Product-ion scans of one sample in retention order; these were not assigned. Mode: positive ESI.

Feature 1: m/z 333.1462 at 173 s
-----
ion 333.1463: 999
ion 182.0618: 268
ion 152.0882: 100
ion 300.1665: 64
ion 150.0903: 64
ion 149.0581: 60
ion 168.0997: 44
ion 151.0960: 37
ion 183.0651: 22
ion 120.0791: 22
ion 331.1282: 20
ion 136.0724: 18
ion 301.1672: 16
ion 184.0596: 13
-----

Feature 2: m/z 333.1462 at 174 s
-----
ion 333.1462: 999
ion 182.0625: 253
ion 150.0891: 91
ion 152.0879: 84
ion 149.0568: 61
ion 300.1653: 60
ion 168.1004: 40
ion 183.0654: 32
ion 151.0965: 28
ion 120.0774: 27
ion 331.1323: 17
ion 301.1700: 16
ion 184.0615: 12
ion 136.0748: 10
-----

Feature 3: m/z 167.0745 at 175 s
-----
ion 151.0972: 999
ion 136.0730: 589
ion 150.0905: 99
ion 140.0330: 68
ion 152.1030: 57
ion 137.0746: 41
ion 121.0879: 34
ion 122.0954: 32
ion 84.9554: 24
ion 149.0102: 23
ion 120.0784: 13
ion 135.9568: 13
-----

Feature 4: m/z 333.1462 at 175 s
-----
ion 333.1459: 999
ion 182.0612: 225
ion 149.0578: 123
ion 150.0896: 94
ion 152.0883: 83
ion 300.1656: 60
ion 331.1299: 42
ion 168.1002: 34
ion 151.0963: 26
ion 183.0625: 23
ion 136.0740: 22
ion 184.0601: 22
ion 120.0782: 20
ion 299.1561: 16
-----

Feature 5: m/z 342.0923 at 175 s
-----
ion 342.0895: 999
ion 163.0729: 687
ion 105.0301: 135
ion 164.0797: 90
ion 309.0533: 88
ion 266.0368: 80
ion 280.0564: 73
ion 268.9722: 65
ion 129.0536: 64
ion 157.0833: 62
ion 147.0610: 60
ion 163.1984: 60
ion 331.2100: 60
ion 188.1446: 58
-----

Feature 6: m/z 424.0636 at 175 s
-----
ion 343.0966: 999
ion 328.0729: 678
ion 342.0934: 647
ion 344.1043: 284
ion 331.2085: 223
ion 329.0728: 181
ion 345.1091: 155
ion 256.0570: 147
ion 355.2231: 139
ion 199.0045: 129
ion 366.2135: 121
ion 196.0238: 116
ion 320.0156: 97
ion 326.0537: 92
-----

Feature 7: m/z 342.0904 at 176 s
-----
ion 342.0905: 999
ion 163.0750: 776
ion 105.0297: 258
ion 164.0769: 173
ion 149.0585: 119
ion 326.0692: 80
ion 242.0444: 69
ion 229.0291: 63
ion 301.1579: 63
ion 340.1019: 61
ion 215.1129: 59
ion 327.0738: 59
ion 143.0924: 56
ion 283.0902: 56
-----

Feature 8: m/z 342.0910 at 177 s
-----
ion 342.0917: 999
ion 163.0755: 843
ion 327.0702: 224
ion 105.0308: 166
ion 164.0780: 127
ion 137.0535: 89
ion 313.0526: 89
ion 299.0456: 82
ion 303.1246: 82
ion 320.9427: 82
ion 105.0683: 74
ion 266.0431: 69
ion 269.0595: 66
ion 335.9277: 66
-----

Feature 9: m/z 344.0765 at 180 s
-----
ion 342.0816: 999
ion 344.0780: 502
ion 324.0712: 432
ion 325.0725: 228
ion 326.0701: 216
ion 203.0346: 168
ion 163.0739: 134
ion 297.0586: 86
ion 327.0733: 75
ion 168.0651: 45
ion 176.0204: 36
ion 205.0312: 28
ion 289.1007: 26
ion 299.0635: 26
-----

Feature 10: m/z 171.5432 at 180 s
-----
ion 163.0401: 999
ion 145.0343: 979
ion 144.0529: 519
ion 159.0759: 519
ion 84.9561: 460
ion 111.0086: 460
ion 150.0148: 440
ion 88.9652: 400
-----

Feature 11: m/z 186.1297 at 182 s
-----
ion 163.1141: 999
ion 181.1227: 478
ion 181.9495: 138
ion 113.9589: 121
ion 145.9339: 121
ion 169.0849: 95
ion 163.9336: 92
ion 132.0219: 88
ion 151.0248: 79
ion 84.9519: 72
ion 159.9682: 72
ion 162.0020: 72
ion 168.1004: 69
ion 135.0029: 65
-----

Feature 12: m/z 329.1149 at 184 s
-----
ion 149.0564: 999
ion 329.1184: 410
ion 299.1222: 78
ion 300.9417: 71
ion 327.1645: 69
ion 167.0277: 63
ion 235.1585: 63
ion 323.0815: 63
ion 287.2007: 53
ion 288.0114: 53
ion 139.1119: 51
ion 239.1094: 51
ion 272.1367: 51
ion 273.0137: 50
-----

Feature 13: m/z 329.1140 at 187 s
-----
ion 329.1161: 999
ion 149.0562: 746
ion 313.1418: 224
ion 298.1202: 202
ion 209.1274: 104
ion 299.0721: 99
ion 314.0880: 96
ion 271.0727: 93
ion 149.0316: 91
ion 253.1087: 88
ion 149.0781: 85
ion 224.1212: 85
ion 260.9469: 75
ion 175.1522: 72
-----

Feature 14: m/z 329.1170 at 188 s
-----
ion 329.1158: 999
ion 149.0573: 318
ion 298.1166: 135
ion 314.0855: 113
ion 313.1367: 103
ion 315.0957: 92
ion 299.0720: 70
ion 313.0752: 68
ion 327.2236: 67
ion 306.9138: 58
ion 226.0253: 56
ion 215.9524: 51
ion 90.0588: 48
ion 111.0859: 46
-----

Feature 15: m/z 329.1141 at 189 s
-----
ion 329.1133: 999
ion 149.0558: 340
ion 314.0915: 104
ion 252.1231: 71
ion 298.1179: 71
ion 271.0696: 67
ion 298.0567: 67
ion 299.0712: 67
ion 159.0558: 57
ion 174.9923: 57
ion 195.0199: 57
ion 109.0629: 53
ion 170.0585: 51
ion 298.9407: 49
-----

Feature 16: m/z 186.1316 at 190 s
-----
ion 163.1129: 999
ion 145.1015: 488
ion 181.1258: 485
ion 127.0910: 144
ion 140.9964: 92
ion 83.0806: 90
ion 144.9806: 90
ion 163.0028: 80
ion 164.0603: 77
ion 97.0580: 72
ion 149.0145: 72
ion 160.9678: 67
ion 75.0215: 64
ion 113.9625: 64
-----

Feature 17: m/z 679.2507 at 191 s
-----
ion 365.1372: 999
ion 337.1049: 486
ion 366.1396: 167
ion 338.1088: 104
ion 407.0576: 55
ion 367.1428: 52
ion 488.0309: 47
ion 500.1184: 44
ion 467.0377: 43
ion 318.9458: 42
ion 622.0222: 34
ion 299.1288: 32
ion 326.9165: 31
ion 426.9494: 31
-----

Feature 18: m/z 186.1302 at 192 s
-----
ion 163.1145: 999
ion 181.1261: 409
ion 145.1002: 141
ion 127.0929: 114
ion 182.1269: 114
ion 107.0512: 109
ion 186.1292: 106
ion 93.0211: 93
ion 75.0252: 90
ion 140.9445: 88
ion 83.0756: 80
ion 119.0466: 74
ion 162.0325: 66
ion 169.0866: 64
-----

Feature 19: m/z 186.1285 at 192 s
-----
ion 163.1123: 999
ion 186.1286: 669
ion 181.1241: 524
ion 164.1161: 309
ion 127.0915: 201
ion 131.9721: 153
ion 136.9561: 146
ion 128.9474: 139
ion 145.1023: 135
ion 167.1039: 128
ion 146.0970: 104
ion 181.9397: 104
ion 121.0673: 101
ion 157.9794: 101
-----

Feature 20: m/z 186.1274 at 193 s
-----
ion 163.1135: 999
ion 181.1256: 290
ion 186.1302: 204
ion 145.0992: 140
ion 182.1248: 123
ion 164.1137: 109
ion 79.0149: 105
ion 181.9511: 88
ion 125.9849: 53
ion 147.0925: 53
ion 158.1578: 53
ion 140.1128: 51
ion 149.9813: 51
ion 93.0312: 49
-----

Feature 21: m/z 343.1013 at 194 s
-----
ion 163.0733: 999
ion 164.0753: 159
ion 105.0269: 89
ion 213.8914: 89
ion 106.0364: 76
ion 247.0724: 74
ion 244.9981: 72
ion 276.9631: 72
ion 314.9674: 69
ion 149.0531: 65
ion 295.0688: 65
ion 325.2352: 60
ion 178.9995: 58
ion 321.0668: 56
-----

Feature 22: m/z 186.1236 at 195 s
-----
ion 163.1106: 999
ion 181.1254: 480
ion 127.0919: 225
ion 79.0175: 159
ion 163.0166: 159
ion 75.0199: 129
ion 145.1011: 123
ion 166.0531: 120
ion 123.8350: 105
ion 168.1088: 96
ion 141.9614: 87
ion 128.0935: 72
ion 166.9869: 69
ion 181.9457: 69
-----

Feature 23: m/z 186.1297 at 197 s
-----
ion 163.1123: 999
ion 181.1216: 419
ion 107.0472: 165
ion 127.0926: 98
ion 164.1133: 91
ion 164.0544: 77
ion 145.1118: 69
ion 93.0323: 67
ion 182.1260: 65
ion 179.9821: 57
ion 161.9725: 55
ion 123.0655: 53
ion 146.9893: 53
ion 83.0799: 48
-----

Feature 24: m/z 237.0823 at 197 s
-----
ion 207.0701: 999
ion 237.0808: 687
ion 228.0737: 189
ion 214.0819: 150
ion 203.1583: 102
ion 199.0573: 97
ion 193.0434: 74
ion 208.0768: 61
ion 172.0732: 57
ion 225.0092: 57
ion 163.1160: 53
ion 117.0144: 51
ion 169.0336: 49
ion 229.0779: 47
-----

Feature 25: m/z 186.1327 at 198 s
-----
ion 163.1134: 999
ion 127.0898: 200
ion 181.1194: 151
ion 145.1037: 120
ion 97.0263: 98
ion 164.1141: 80
ion 75.0157: 69
ion 118.9473: 62
ion 162.9889: 56
ion 135.0851: 53
ion 146.1124: 51
ion 163.9119: 51
ion 166.0127: 51
ion 152.0218: 49
-----

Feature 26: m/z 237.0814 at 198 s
-----
ion 237.0803: 999
ion 207.0698: 400
ion 228.0773: 162
ion 229.0777: 86
ion 208.0675: 80
ion 209.0653: 69
ion 165.0992: 61
ion 213.9182: 58
ion 214.0817: 58
ion 131.0016: 52
ion 167.0775: 50
ion 166.0486: 45
ion 182.0648: 45
ion 214.9305: 41
-----

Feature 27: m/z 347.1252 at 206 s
-----
ion 182.0788: 999
ion 154.0842: 516
ion 347.1271: 352
ion 307.0373: 140
ion 155.0873: 97
ion 306.0459: 97
ion 345.1656: 97
ion 183.0834: 94
ion 177.0022: 91
ion 159.1086: 85
ion 196.0592: 85
ion 164.0519: 79
ion 331.1490: 79
ion 263.1510: 73
-----

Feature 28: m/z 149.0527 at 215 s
-----
ion 105.0301: 999
ion 130.0856: 209
-----

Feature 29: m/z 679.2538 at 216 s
-----
ion 365.1353: 999
ion 337.1038: 294
ion 366.1399: 145
ion 338.1109: 123
ion 339.1094: 38
ion 416.9218: 33
ion 566.9722: 30
ion 470.3105: 29
ion 389.0633: 28
ion 268.8705: 27
ion 193.0099: 26
ion 374.0150: 26
ion 597.9606: 26
ion 648.4888: 26
-----

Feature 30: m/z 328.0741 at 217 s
-----
ion 310.0641: 999
ion 328.0760: 191
ion 311.0649: 182
ion 312.0749: 117
ion 313.9762: 79
ion 293.1657: 65
ion 127.0696: 63
ion 309.0527: 61
ion 77.0014: 47
ion 167.9827: 47
ion 312.0320: 47
ion 250.9974: 45
ion 310.0223: 43
ion 212.0346: 40
-----

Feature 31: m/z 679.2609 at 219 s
-----
ion 365.1370: 999
ion 337.1047: 811
ion 366.1378: 369
ion 338.1139: 80
ion 339.1060: 80
ion 366.1725: 64
ion 578.9418: 55
ion 515.4427: 51
ion 205.0006: 50
ion 479.3540: 46
ion 494.1524: 44
ion 439.0164: 41
ion 575.0484: 41
ion 601.9643: 41
-----

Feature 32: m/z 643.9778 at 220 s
-----
ion 641.0016: 999
ion 234.1404: 423
ion 622.0157: 423
ion 416.1266: 413
ion 463.0294: 402
ion 421.0193: 391
ion 149.0635: 326
ion 337.1155: 326
ion 641.4990: 326
ion 365.1581: 315
ion 541.4105: 315
ion 621.0483: 315
ion 536.0349: 304
ion 602.0125: 304
-----

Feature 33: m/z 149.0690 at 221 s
-----
ion 105.0287: 999
ion 130.0293: 163
ion 90.9008: 133
-----

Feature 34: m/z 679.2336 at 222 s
-----
ion 365.1370: 999
ion 337.1079: 457
ion 338.1062: 188
ion 366.1414: 98
ion 291.2118: 65
ion 518.9999: 46
ion 531.9976: 46
ion 338.1428: 44
ion 641.6188: 44
ion 445.1206: 43
ion 598.9968: 43
ion 355.1024: 37
ion 291.0653: 35
ion 488.1474: 35
-----

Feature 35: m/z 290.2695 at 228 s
-----
ion 290.2723: 999
ion 242.2476: 210
ion 90.9734: 127
ion 193.1113: 103
ion 193.0285: 92
ion 277.0061: 92
ion 199.1218: 80
ion 85.0988: 71
ion 175.1484: 71
ion 270.2511: 71
ion 122.0790: 59
ion 179.0703: 56
ion 242.2068: 47
-----

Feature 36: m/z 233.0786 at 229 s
-----
ion 233.0795: 999
ion 178.9993: 65
ion 106.0351: 56
ion 211.0620: 56
ion 190.1129: 53
ion 202.0311: 51
ion 162.9536: 39
-----

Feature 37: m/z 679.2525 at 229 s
-----
ion 365.1385: 999
ion 337.1030: 623
ion 366.1448: 366
ion 338.1072: 179
ion 179.9829: 82
ion 641.0792: 70
ion 154.9968: 64
ion 565.9184: 56
ion 261.0692: 54
ion 619.6798: 54
ion 513.1634: 52
ion 515.0338: 52
ion 613.0767: 52
ion 251.0324: 48
-----

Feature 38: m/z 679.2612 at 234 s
-----
ion 365.1347: 999
ion 337.1062: 560
ion 366.1425: 284
ion 338.1106: 108
ion 561.1282: 70
ion 575.4551: 66
ion 513.0570: 62
ion 640.1100: 57
ion 275.8322: 55
ion 487.0469: 55
ion 609.9738: 55
ion 479.1110: 53
ion 616.0129: 53
ion 654.0350: 51
-----

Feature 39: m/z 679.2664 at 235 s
-----
ion 365.1352: 999
ion 337.1039: 334
ion 366.1392: 263
ion 338.1040: 96
ion 323.9385: 67
ion 317.9557: 64
ion 367.1402: 64
ion 380.9207: 64
ion 288.9225: 58
ion 326.1391: 53
ion 607.9696: 53
ion 234.9413: 51
ion 454.5389: 51
ion 635.1513: 51
-----

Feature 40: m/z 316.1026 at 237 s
-----
ion 149.0588: 999
ion 316.1027: 172
ion 300.0770: 98
ion 150.0591: 55
ion 280.0000: 30
ion 268.0970: 29
ion 273.0722: 23
ion 129.0896: 17
ion 239.0976: 17
ion 276.9286: 17
ion 283.1290: 17
ion 214.1092: 16
ion 102.0866: 15
ion 291.0086: 15
-----

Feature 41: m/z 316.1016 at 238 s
-----
ion 149.0574: 999
ion 316.1030: 201
ion 300.0737: 124
ion 150.0631: 110
ion 314.0895: 41
ion 105.0288: 25
ion 270.7454: 23
ion 151.0684: 21
ion 272.0787: 19
ion 301.0757: 18
ion 272.1023: 18
ion 81.0681: 16
ion 299.0459: 16
ion 183.0665: 14
-----

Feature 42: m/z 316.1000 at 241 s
-----
ion 149.0577: 999
ion 316.1001: 356
ion 150.0610: 162
ion 300.0778: 117
ion 272.0814: 61
ion 105.0314: 60
ion 301.0789: 42
ion 314.0882: 38
ion 257.2238: 29
ion 273.0824: 25
ion 269.1069: 24
ion 228.0306: 20
ion 107.0571: 19
ion 274.0770: 19
-----

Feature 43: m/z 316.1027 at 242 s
-----
ion 149.0578: 999
ion 316.1044: 179
ion 150.0593: 87
ion 300.0773: 67
ion 314.0888: 30
ion 272.0800: 27
ion 105.0306: 26
ion 282.1226: 23
ion 272.1026: 22
ion 187.0680: 19
ion 195.0450: 19
ion 301.1049: 19
ion 105.0176: 18
ion 273.0825: 18
-----

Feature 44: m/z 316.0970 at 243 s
-----
ion 149.0583: 999
ion 105.0311: 116
ion 150.0612: 114
ion 300.0762: 43
ion 272.0711: 29
ion 122.0995: 27
ion 284.9934: 27
ion 267.1028: 26
ion 291.0016: 22
ion 314.1049: 21
ion 201.0990: 20
ion 282.0732: 20
ion 227.0252: 19
ion 241.0382: 19
-----

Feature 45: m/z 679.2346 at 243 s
-----
ion 365.1356: 999
ion 337.1011: 359
ion 366.1375: 212
ion 409.0619: 70
ion 321.9270: 53
ion 422.9352: 53
ion 338.1189: 51
ion 585.3391: 51
ion 384.1194: 45
ion 457.2132: 45
ion 595.0153: 43
ion 498.0767: 40
ion 616.1003: 40
ion 655.9234: 40
-----

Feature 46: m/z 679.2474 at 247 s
-----
ion 365.1353: 999
ion 337.1063: 368
ion 338.1060: 311
ion 366.1381: 215
ion 367.0900: 126
ion 275.9765: 94
ion 397.0270: 64
ion 124.9877: 55
ion 337.1519: 55
ion 494.4656: 55
ion 361.1952: 53
ion 478.1079: 49
ion 391.0651: 47
ion 603.3999: 45
-----

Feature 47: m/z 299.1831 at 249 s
-----
ion 299.1805: 999
ion 253.1664: 114
ion 297.2414: 114
ion 258.0742: 104
ion 275.1290: 95
ion 265.0755: 85
ion 259.0927: 79
ion 275.9615: 63
ion 276.9977: 60
ion 283.0258: 60
ion 155.1389: 57
ion 160.9353: 57
ion 281.0586: 54
-----

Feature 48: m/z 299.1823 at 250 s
-----
ion 299.1831: 999
ion 253.1803: 45
ion 244.8493: 34
ion 248.1168: 32
ion 254.7682: 32
ion 182.9944: 31
ion 214.0490: 24
ion 283.1644: 24
ion 259.0829: 23
ion 149.9389: 22
ion 255.0824: 21
ion 105.0231: 20
ion 228.0838: 20
ion 297.2403: 18
-----

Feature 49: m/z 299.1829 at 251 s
-----
ion 299.1812: 999
ion 297.2434: 213
ion 284.2963: 123
ion 297.0474: 98
ion 269.9160: 87
ion 286.0282: 79
ion 95.0802: 74
ion 275.0497: 71
ion 173.1448: 65
ion 279.1996: 65
ion 162.0016: 63
ion 230.9814: 60
ion 251.2323: 60
ion 253.1864: 57
-----

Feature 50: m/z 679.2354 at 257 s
-----
ion 365.1352: 999
ion 337.1066: 550
ion 366.1385: 211
ion 514.1363: 55
ion 546.0609: 52
ion 338.1181: 47
ion 610.9605: 47
ion 339.1212: 46
ion 551.1293: 41
ion 516.9317: 39
ion 368.1482: 38
ion 639.0610: 38
ion 614.3226: 36
ion 655.1548: 36
-----

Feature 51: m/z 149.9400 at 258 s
-----
ion 105.0244: 999
ion 106.0162: 649
ion 132.0078: 550
-----

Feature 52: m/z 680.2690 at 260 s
-----
ion 365.1362: 999
ion 337.1008: 420
ion 366.1429: 224
ion 338.1063: 153
ion 453.4144: 46
ion 617.4892: 42
ion 639.0140: 42
ion 365.0541: 37
ion 421.1722: 36
ion 367.1428: 33
ion 387.9694: 32
ion 531.0295: 32
ion 362.9677: 31
ion 99.9814: 29
-----

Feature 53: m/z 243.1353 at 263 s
-----
ion 243.1358: 999
ion 185.0872: 120
ion 217.0694: 82
ion 236.9662: 68
ion 105.0305: 55
ion 228.1090: 52
ion 199.1033: 46
-----

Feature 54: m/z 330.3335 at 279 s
-----
ion 330.3375: 999
ion 149.0566: 486
ion 271.9384: 114
ion 171.0152: 108
ion 270.1445: 92
ion 328.3078: 83
ion 236.8761: 72
ion 175.1482: 67
ion 223.1171: 67
ion 290.0534: 67
ion 305.1259: 61
ion 307.2083: 61
ion 129.0542: 55
ion 295.1563: 55
-----

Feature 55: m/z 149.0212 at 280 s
-----
ion 149.0194: 999
ion 105.0307: 288
-----

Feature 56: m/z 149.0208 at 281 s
-----
ion 149.0221: 999
ion 105.0321: 78
ion 121.0166: 64
ion 116.9642: 47
ion 121.0406: 44
-----

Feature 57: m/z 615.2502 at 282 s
-----
ion 337.1061: 999
ion 338.1118: 101
ion 301.0015: 52
ion 338.0773: 50
ion 267.0485: 47
ion 449.1231: 43
ion 492.8818: 38
ion 593.1319: 34
ion 338.1617: 31
ion 301.1409: 28
ion 412.0211: 28
ion 580.2608: 28
ion 531.3995: 27
ion 594.0904: 27
-----

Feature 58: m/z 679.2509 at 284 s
-----
ion 365.1381: 999
ion 337.1048: 388
ion 366.1403: 297
ion 338.1088: 186
ion 315.9241: 58
ion 525.0845: 50
ion 353.0139: 48
ion 647.0122: 48
ion 367.1429: 46
ion 657.4642: 43
ion 340.2939: 41
ion 523.9910: 39
ion 591.0775: 39
ion 360.9296: 37
-----

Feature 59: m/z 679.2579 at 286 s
-----
ion 365.1385: 999
ion 366.1405: 202
ion 337.1061: 179
ion 365.1004: 77
ion 457.4343: 61
ion 519.2777: 51
ion 368.1227: 48
ion 634.0468: 48
ion 338.1121: 46
ion 166.0901: 44
ion 418.9920: 44
ion 532.0607: 44
ion 597.5724: 43
ion 480.7891: 33
-----

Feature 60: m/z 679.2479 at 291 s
-----
ion 365.1386: 999
ion 337.1052: 623
ion 366.1410: 191
ion 367.1438: 108
ion 338.1120: 68
ion 244.9673: 65
ion 379.7201: 58
ion 128.0665: 49
ion 355.2219: 44
ion 385.1346: 44
ion 500.2039: 42
ion 622.8933: 42
ion 456.1423: 40
ion 589.6143: 40
-----

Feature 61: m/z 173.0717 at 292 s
-----
ion 131.9281: 999
ion 149.9379: 934
ion 167.9485: 762
ion 153.9550: 345
ion 150.9479: 280
ion 152.9813: 223
ion 133.9288: 208
ion 132.0796: 187
ion 130.0567: 172
ion 150.0105: 172
ion 154.9704: 165
ion 149.9641: 151
ion 166.9566: 151
ion 153.9361: 144
-----

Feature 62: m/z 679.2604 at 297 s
-----
ion 365.1360: 999
ion 337.1026: 588
ion 366.1432: 276
ion 338.1116: 150
ion 367.1482: 88
ion 339.1167: 86
ion 276.1586: 77
ion 570.9708: 69
ion 676.5036: 60
ion 398.8013: 57
ion 645.2208: 55
ion 677.2012: 49
ion 511.0320: 46
ion 613.0128: 44
-----

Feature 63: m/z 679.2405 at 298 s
-----
ion 365.1335: 999
ion 337.1077: 766
ion 366.1416: 358
ion 367.1446: 116
ion 338.1109: 89
ion 363.2809: 72
ion 136.9124: 54
ion 158.9628: 48
ion 364.2939: 44
ion 411.1535: 42
ion 676.7060: 42
ion 275.8785: 41
ion 366.1813: 41
ion 408.7911: 41
-----

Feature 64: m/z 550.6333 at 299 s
-----
ion 550.6257: 999
ion 338.1026: 86
ion 365.1476: 82
ion 448.0534: 71
ion 494.0038: 71
ion 337.1081: 69
ion 172.9606: 62
ion 240.0279: 60
ion 298.3452: 60
ion 138.9028: 58
ion 369.2946: 58
ion 496.5274: 53
ion 371.1148: 51
ion 375.9048: 44
-----

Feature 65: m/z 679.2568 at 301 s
-----
ion 365.1369: 999
ion 337.1054: 419
ion 366.1419: 246
ion 338.1074: 242
ion 102.0666: 67
ion 275.2032: 52
ion 367.1251: 48
ion 659.9485: 48
ion 338.8289: 47
ion 635.9352: 47
ion 244.0786: 39
ion 366.1918: 39
ion 551.3522: 36
ion 642.0083: 35
-----

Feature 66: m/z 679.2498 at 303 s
-----
ion 365.1378: 999
ion 337.1047: 704
ion 366.1395: 193
ion 338.1091: 182
ion 367.1380: 66
ion 394.2636: 42
ion 504.9225: 42
ion 353.2802: 39
ion 244.1054: 37
ion 330.9843: 37
ion 440.3629: 32
ion 580.5375: 31
ion 653.0073: 28
ion 132.9857: 26
-----

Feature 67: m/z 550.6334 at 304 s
-----
ion 550.6276: 999
ion 338.1125: 153
ion 284.1604: 97
ion 375.2294: 94
ion 193.9653: 90
ion 97.0558: 83
ion 371.7679: 76
ion 265.0071: 73
ion 158.9589: 69
ion 301.9068: 69
ion 353.0949: 66
ion 548.5784: 66
ion 452.0631: 59
ion 548.4944: 55
-----

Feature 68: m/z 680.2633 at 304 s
-----
ion 365.1385: 999
ion 337.1054: 579
ion 366.1434: 202
ion 338.1217: 66
ion 613.3680: 60
ion 337.0675: 57
ion 620.1796: 54
ion 338.0969: 48
ion 365.0127: 48
ion 351.1837: 43
ion 353.2813: 43
ion 631.0321: 43
ion 559.1611: 42
ion 614.1270: 40
-----

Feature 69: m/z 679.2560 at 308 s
-----
ion 365.1366: 999
ion 337.1046: 638
ion 366.1430: 248
ion 338.1068: 134
ion 543.5065: 55
ion 610.2203: 51
ion 367.1678: 43
ion 528.1562: 42
ion 598.9996: 36
ion 499.1656: 33
ion 555.0534: 33
ion 637.2615: 33
ion 338.1443: 32
ion 367.3123: 32
-----

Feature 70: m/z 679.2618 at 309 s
-----
ion 365.1349: 999
ion 337.1073: 491
ion 366.1377: 237
ion 338.1098: 150
ion 367.1502: 90
ion 166.0887: 42
ion 677.4432: 38
ion 345.0034: 34
ion 363.8900: 33
ion 510.3719: 32
ion 201.0613: 30
ion 260.8499: 30
ion 415.0179: 30
ion 578.4692: 30
-----

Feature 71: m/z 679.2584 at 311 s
-----
ion 365.1352: 999
ion 337.1074: 418
ion 366.1359: 213
ion 338.1079: 95
ion 367.1419: 71
ion 607.3977: 37
ion 642.2531: 32
ion 289.0718: 31
ion 472.4002: 31
ion 97.0978: 29
ion 359.9167: 29
ion 640.0317: 25
ion 243.0994: 24
ion 284.2960: 24
-----

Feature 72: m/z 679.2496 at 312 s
-----
ion 365.1349: 999
ion 337.1038: 672
ion 366.1402: 192
ion 338.1127: 112
ion 663.4636: 76
ion 279.1138: 47
ion 205.7652: 43
ion 367.1426: 43
ion 351.2592: 39
ion 358.0961: 36
ion 639.0040: 31
ion 312.9763: 30
ion 155.0973: 28
ion 337.2185: 26
-----

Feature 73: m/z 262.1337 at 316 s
-----
ion 261.1274: 999
ion 262.1284: 151
ion 261.8958: 118
-----

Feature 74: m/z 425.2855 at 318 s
-----
ion 425.2849: 999
ion 391.7133: 140
ion 328.2915: 100
ion 365.1335: 100
ion 265.2727: 97
ion 284.0266: 93
ion 149.0227: 87
ion 313.1315: 80
ion 315.2484: 80
ion 250.0684: 77
ion 181.0027: 73
ion 291.2760: 73
ion 237.0428: 70
ion 248.1835: 70
-----

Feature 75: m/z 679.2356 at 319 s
-----
ion 365.1368: 999
ion 337.1027: 440
ion 366.1415: 193
ion 338.1050: 137
ion 367.1469: 85
ion 243.1046: 75
ion 520.9447: 37
ion 663.4515: 31
ion 391.0839: 30
ion 297.0943: 29
ion 622.2552: 29
ion 677.4986: 26
ion 339.1116: 25
ion 353.2857: 25
-----

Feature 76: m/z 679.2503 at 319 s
-----
ion 365.1356: 999
ion 337.1046: 420
ion 366.1353: 178
ion 338.1100: 60
ion 353.2849: 38
ion 367.1370: 38
ion 427.3010: 30
ion 439.0182: 29
ion 365.1896: 28
ion 297.3039: 27
ion 383.1408: 27
ion 548.8666: 26
ion 641.9606: 24
ion 153.0911: 23
-----

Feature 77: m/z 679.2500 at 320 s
-----
ion 365.1363: 999
ion 337.1046: 464
ion 366.1378: 252
ion 338.1086: 201
ion 367.1464: 50
ion 663.4260: 37
ion 609.4048: 32
ion 243.0957: 30
ion 473.2927: 29
ion 633.9844: 27
ion 659.3975: 26
ion 249.1479: 25
ion 572.0116: 23
ion 417.3451: 22
-----

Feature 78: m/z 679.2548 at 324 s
-----
ion 365.1349: 999
ion 337.1057: 737
ion 366.1346: 364
ion 338.1062: 78
ion 367.1542: 64
ion 338.0135: 57
ion 351.6709: 43
ion 80.9410: 42
ion 340.8963: 40
ion 364.1836: 37
ion 342.7778: 36
ion 400.0668: 36
ion 641.3419: 35
ion 299.1139: 33
-----

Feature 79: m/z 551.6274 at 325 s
-----
ion 551.6319: 999
ion 371.0995: 230
ion 355.0670: 224
ion 298.3520: 213
ion 296.3301: 116
ion 223.0627: 102
ion 372.1042: 102
ion 380.9994: 102
ion 337.1062: 94
ion 534.9876: 89
ion 548.6008: 89
ion 257.2539: 83
ion 297.0845: 72
ion 314.2870: 66
-----

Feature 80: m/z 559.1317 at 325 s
-----
ion 559.1324: 999
ion 225.0637: 54
ion 371.1011: 52
ion 337.1071: 52
ion 357.0748: 41
ion 224.0630: 34
ion 373.0938: 31
ion 356.0753: 28
ion 355.0778: 27
ion 299.0844: 24
ion 298.0898: 23
ion 291.2645: 22
ion 303.0486: 22
ion 315.2605: 20
-----

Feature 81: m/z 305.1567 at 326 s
-----
ion 305.1572: 999
ion 288.7611: 107
ion 204.0960: 84
ion 85.0977: 67
ion 281.8988: 58
ion 218.1420: 49
-----

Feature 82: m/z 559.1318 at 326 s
-----
ion 559.1304: 999
ion 225.0632: 49
ion 444.1321: 48
ion 227.0454: 43
ion 285.0082: 43
ion 267.0042: 41
ion 355.0619: 39
ion 371.1054: 38
ion 373.1147: 38
ion 293.1782: 37
ion 287.0150: 36
ion 357.0847: 36
ion 374.0439: 34
ion 237.1765: 33
-----

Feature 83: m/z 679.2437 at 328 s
-----
ion 365.1376: 999
ion 337.1068: 695
ion 366.1387: 275
ion 338.1072: 190
ion 367.1441: 50
ion 677.4416: 39
ion 677.2796: 38
ion 421.2643: 37
ion 366.1896: 36
ion 363.7989: 32
ion 663.4744: 30
ion 237.0782: 26
ion 334.1824: 25
ion 358.2819: 25
-----

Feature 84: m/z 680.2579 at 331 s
-----
ion 365.1394: 999
ion 337.1075: 436
ion 366.1391: 154
ion 338.1121: 138
ion 367.1504: 62
ion 353.2806: 41
ion 584.7008: 37
ion 368.2901: 32
ion 366.1806: 28
ion 337.0324: 28
ion 378.1805: 27
ion 495.1097: 27
ion 624.3063: 27
ion 155.0151: 26
-----

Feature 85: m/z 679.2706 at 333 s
-----
ion 365.1360: 999
ion 337.1067: 356
ion 366.1381: 323
ion 338.1038: 86
ion 365.0866: 46
ion 367.1496: 41
ion 337.1836: 40
ion 386.9881: 32
ion 319.1415: 30
ion 404.4709: 30
ion 267.0300: 29
ion 429.4291: 29
ion 402.3334: 27
ion 217.1069: 26
-----

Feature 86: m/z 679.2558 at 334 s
-----
ion 365.1363: 999
ion 337.1021: 384
ion 366.1434: 193
ion 338.1200: 88
ion 365.0793: 27
ion 223.0607: 25
ion 366.0896: 25
ion 87.0515: 24
ion 298.9904: 24
ion 408.1633: 23
ion 311.2963: 23
ion 105.0303: 21
ion 367.1289: 21
ion 605.1732: 21
-----

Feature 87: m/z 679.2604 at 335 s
-----
ion 365.1350: 999
ion 337.1038: 547
ion 366.1381: 234
ion 338.1085: 88
ion 367.1398: 68
ion 198.0548: 42
ion 339.1029: 42
ion 361.3424: 42
ion 651.2324: 41
ion 489.0714: 36
ion 586.8416: 34
ion 379.1820: 33
ion 677.4890: 30
ion 630.3314: 29
-----

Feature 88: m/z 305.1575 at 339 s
-----
ion 305.1583: 999
ion 303.1449: 100
ion 244.8898: 95
ion 303.3294: 90
ion 194.9648: 67
ion 162.9035: 46
ion 163.1121: 41
-----

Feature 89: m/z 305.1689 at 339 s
-----
ion 80.9445: 999
ion 107.0723: 679
ion 303.1207: 509
ion 192.9731: 490
ion 211.8808: 396
ion 280.8856: 377
ion 229.8878: 358
ion 203.0859: 339
ion 303.1637: 339
ion 149.0217: 321
ion 276.8680: 321
ion 180.9740: 302
ion 238.0039: 302
-----

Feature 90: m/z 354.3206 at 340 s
-----
ion 331.3015: 999
ion 354.3184: 522
ion 332.3068: 372
ion 313.2903: 272
ion 95.0115: 184
ion 349.3230: 169
ion 314.2901: 141
ion 75.0216: 107
ion 333.3115: 105
ion 115.0306: 91
ion 304.2710: 86
ion 160.9005: 74
ion 95.0370: 72
ion 297.1848: 72
-----

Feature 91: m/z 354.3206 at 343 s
-----
ion 331.3040: 999
ion 313.2852: 275
ion 354.3172: 258
ion 117.0688: 221
ion 95.0092: 200
ion 131.0866: 184
ion 121.0623: 160
ion 181.1955: 139
ion 314.2873: 139
ion 332.2973: 139
ion 333.3153: 129
ion 99.0636: 119
ion 141.1024: 112
ion 332.3303: 109
-----

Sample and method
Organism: Homo sapiens
Acquired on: maXis
Sample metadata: run type: standard
Study: DrugMetabolism
Keywords: fecal, urine, skin, healthy subjects, drug metabolism
